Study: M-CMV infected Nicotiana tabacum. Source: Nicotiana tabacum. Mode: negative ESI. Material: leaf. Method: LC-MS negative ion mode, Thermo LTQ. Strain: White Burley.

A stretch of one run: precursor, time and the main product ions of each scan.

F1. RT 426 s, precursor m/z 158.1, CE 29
158.1 (100), 113.0 (3), 138.9 (2), 140.1 (1), 111.1 (1), 114.0 (1), 141.0 (1)

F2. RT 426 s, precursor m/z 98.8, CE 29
98.9 (100), 54.7 (4)

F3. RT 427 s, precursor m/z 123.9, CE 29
61.7 (100), 79.7 (80), 123.9 (22), 79.1 (15), 104.9 (8), 91.8 (4), 92.8 (3), 103.9 (2), 94.8 (1), 59.9 (1)

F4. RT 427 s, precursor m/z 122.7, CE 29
122.9 (100), 78.0 (7), 104.7 (5), 58.8 (4), 103.8 (3)

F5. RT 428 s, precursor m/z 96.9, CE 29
96.8 (100), 52.6 (4)

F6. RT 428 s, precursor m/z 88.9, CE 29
88.7 (100), 87.8 (8)

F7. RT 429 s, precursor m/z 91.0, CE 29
90.8 (100), 88.8 (1), 59.9 (1)

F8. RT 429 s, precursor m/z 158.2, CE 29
158.1 (100), 113.0 (3), 138.9 (2), 113.9 (1), 128.9 (1), 96.9 (1)

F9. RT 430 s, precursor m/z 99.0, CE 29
98.7 (100), 54.6 (5)

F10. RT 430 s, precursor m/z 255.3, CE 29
255.2 (100), 237.3 (27), 230.7 (25), 236.3 (23), 211.2 (22), 235.3 (20), 246.4 (20), 241.4 (14), 242.6 (12), 221.5 (8), 238.3 (8), 170.1 (6), 239.1 (6), 245.4 (6), 141.0 (5), 232.4 (5), 192.0 (4), 212.4 (4)

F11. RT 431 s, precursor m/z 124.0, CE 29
61.6 (100), 79.7 (60), 123.7 (17), 79.1 (12), 104.8 (11), 103.7 (5), 59.8 (2), 78.0 (1), 92.8 (1), 105.8 (1)

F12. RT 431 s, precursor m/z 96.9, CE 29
96.8 (100), 52.7 (3)
